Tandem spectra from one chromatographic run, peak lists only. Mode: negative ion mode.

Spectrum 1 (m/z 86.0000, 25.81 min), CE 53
53.982, 247 | 60.984, 243 | 67.811, 249 | 71.196, 315 | 86.000, 999

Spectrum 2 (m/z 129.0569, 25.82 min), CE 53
51.577, 194 | 53.727, 176 | 84.944, 999 | 90.893, 208 | 98.235, 196 | 115.164, 225

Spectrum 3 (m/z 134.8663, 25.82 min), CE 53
63.916, 59 | 65.015, 464 | 66.010, 164 | 89.025, 116 | 91.991, 102 | 92.026, 999 | 134.867, 530

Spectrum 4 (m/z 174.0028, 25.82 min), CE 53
61.882, 81 | 61.988, 999 | 80.648, 86 | 91.993, 132 | 94.142, 93 | 106.146, 116 | 145.676, 97

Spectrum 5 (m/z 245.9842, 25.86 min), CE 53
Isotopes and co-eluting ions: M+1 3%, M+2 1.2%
61.988, 999

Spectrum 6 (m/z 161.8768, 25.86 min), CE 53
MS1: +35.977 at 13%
80.938, 218 | 143.866, 999 | 148.023, 197 | 161.877, 783

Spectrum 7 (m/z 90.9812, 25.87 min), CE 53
50.774, 820 | 55.787, 850 | 58.057, 787 | 65.487, 927 | 66.051, 798 | 76.581, 895 | 79.751, 999

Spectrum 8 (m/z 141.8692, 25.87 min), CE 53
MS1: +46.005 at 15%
56.454, 749 | 74.398, 946 | 84.427, 999 | 85.384, 850 | 103.368, 847 | 109.558, 984

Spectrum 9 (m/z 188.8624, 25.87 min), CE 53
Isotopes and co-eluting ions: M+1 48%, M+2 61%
61.988, 999 | 91.992, 201 | 124.893, 207 | 141.870, 140 | 142.870, 234 | 160.880, 221

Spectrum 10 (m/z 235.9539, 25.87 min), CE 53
54.030, 63 | 61.988, 999 | 86.048, 91 | 96.941, 84

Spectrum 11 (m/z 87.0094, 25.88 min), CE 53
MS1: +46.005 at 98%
50.799, 717 | 51.192, 763 | 64.403, 762 | 64.985, 999 | 69.959, 924

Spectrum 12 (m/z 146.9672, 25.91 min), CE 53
61.988, 999

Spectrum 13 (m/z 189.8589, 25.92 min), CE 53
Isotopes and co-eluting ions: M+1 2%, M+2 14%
61.988, 999 | 143.867, 665 | 161.877, 476 | 189.859, 81

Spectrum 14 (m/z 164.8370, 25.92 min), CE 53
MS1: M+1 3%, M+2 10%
65.999, 107 | 102.111, 130 | 118.900, 94 | 164.837, 999

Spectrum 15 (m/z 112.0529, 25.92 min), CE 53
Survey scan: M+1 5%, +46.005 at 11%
53.515, 52 | 54.775, 53 | 59.289, 65 | 59.292, 47 | 59.684, 48 | 71.267, 56 | 90.145, 61 | 106.769, 63 | 107.477, 81 | 112.053, 999

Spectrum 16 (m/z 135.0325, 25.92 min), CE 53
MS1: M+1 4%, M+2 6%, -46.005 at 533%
54.955, 46 | 65.015, 334 | 66.010, 178 | 89.025, 113 | 91.990, 90 | 92.026, 999 | 135.033, 787

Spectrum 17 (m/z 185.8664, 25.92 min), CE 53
57.976, 92 | 61.988, 999 | 69.877, 67 | 84.875, 69 | 91.990, 95 | 117.854, 69 | 139.874, 590 | 142.892, 64 | 157.884, 429 | 185.867, 96

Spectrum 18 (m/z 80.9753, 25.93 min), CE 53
57.763, 948 | 72.667, 999

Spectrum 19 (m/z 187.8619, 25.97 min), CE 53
61.988, 999 | 141.869, 630 | 159.880, 420 | 187.862, 68

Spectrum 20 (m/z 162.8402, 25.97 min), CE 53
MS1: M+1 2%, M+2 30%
56.264, 22 | 59.288, 32 | 61.988, 194 | 79.345, 26 | 88.516, 27 | 91.991, 31 | 96.772, 27 | 108.175, 25 | 125.302, 26 | 129.699, 28 | 162.840, 999

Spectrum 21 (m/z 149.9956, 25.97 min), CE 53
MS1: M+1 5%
77.261, 410 | 81.790, 479 | 88.148, 505 | 91.990, 999 | 105.715, 436 | 128.324, 432 | 149.996, 581

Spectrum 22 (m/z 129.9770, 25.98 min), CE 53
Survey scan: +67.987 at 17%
56.984, 26 | 61.988, 999 | 88.042, 35 | 91.989, 28 | 119.836, 31

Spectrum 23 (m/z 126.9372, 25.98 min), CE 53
60.012, 97 | 82.947, 999 | 91.992, 198

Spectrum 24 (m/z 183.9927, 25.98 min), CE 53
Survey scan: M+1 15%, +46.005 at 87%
57.976, 104 | 65.048, 66 | 68.996, 999 | 69.999, 474 | 70.070, 54 | 91.993, 61 | 113.990, 140

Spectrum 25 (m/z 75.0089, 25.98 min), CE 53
61.132, 99 | 70.935, 118 | 75.009, 999

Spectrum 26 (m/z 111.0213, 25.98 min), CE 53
51.190, 496 | 58.136, 383 | 77.650, 475 | 78.959, 869 | 80.405, 551 | 91.956, 506 | 111.022, 999

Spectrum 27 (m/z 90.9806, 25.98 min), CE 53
59.531, 801 | 69.485, 999 | 77.318, 847

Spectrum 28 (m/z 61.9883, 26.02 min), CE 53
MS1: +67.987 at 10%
61.988, 999

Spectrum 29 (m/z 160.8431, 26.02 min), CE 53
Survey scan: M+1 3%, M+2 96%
50.077, 27 | 66.015, 24 | 71.024, 24 | 91.989, 35 | 94.086, 25 | 160.843, 999

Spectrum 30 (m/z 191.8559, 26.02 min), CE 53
55.905, 34 | 61.988, 999 | 63.993, 39 | 91.990, 58 | 145.864, 601 | 163.874, 343 | 191.857, 99

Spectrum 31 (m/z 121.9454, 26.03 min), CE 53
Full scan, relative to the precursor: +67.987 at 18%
61.988, 999 | 82.089, 65 | 91.991, 148 | 94.031, 81

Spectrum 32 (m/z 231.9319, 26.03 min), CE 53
61.988, 999 | 91.991, 75 | 99.927, 138 | 124.150, 49 | 144.094, 63 | 219.257, 54

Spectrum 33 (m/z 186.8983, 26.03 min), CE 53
61.988, 999 | 63.061, 37 | 86.032, 37 | 91.990, 43 | 95.027, 40 | 122.895, 426 | 175.109, 44 | 186.898, 90

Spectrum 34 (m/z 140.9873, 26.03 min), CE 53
54.427, 372 | 57.211, 423 | 80.127, 396 | 91.993, 999 | 131.037, 466

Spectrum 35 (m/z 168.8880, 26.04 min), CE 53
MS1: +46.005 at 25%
61.988, 898 | 64.013, 343 | 74.883, 269 | 78.010, 380 | 91.992, 393 | 122.896, 999 | 147.037, 329

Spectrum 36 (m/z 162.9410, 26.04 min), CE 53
50.010, 85 | 61.988, 999 | 63.973, 96 | 91.990, 126 | 102.964, 121

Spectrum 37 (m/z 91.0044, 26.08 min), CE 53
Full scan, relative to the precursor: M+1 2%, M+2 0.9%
54.365, 941 | 66.002, 999

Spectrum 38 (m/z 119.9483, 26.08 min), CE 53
61.988, 999 | 90.967, 26 | 91.993, 32 | 102.930, 25

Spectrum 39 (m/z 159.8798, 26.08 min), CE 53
50.986, 93 | 61.988, 565 | 87.043, 112 | 91.994, 135 | 141.869, 999 | 159.880, 572

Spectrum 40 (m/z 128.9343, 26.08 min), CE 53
50.159, 172 | 55.284, 204 | 62.901, 180 | 72.397, 203 | 84.944, 999 | 107.350, 192 | 117.064, 194

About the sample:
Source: Mus musculus
Instrument: Thermo Q Exactive Orbitrap
Sample: time: 4 h after injection; treatment: vehicle (saline); material: duodenum intestinal content; chromatography: HILIC; Merck SeQuant ZIC-HILIC (150 x 2.1 mm, 5 µm); treatment group: Vehicle; sample source: Intestinal content
Data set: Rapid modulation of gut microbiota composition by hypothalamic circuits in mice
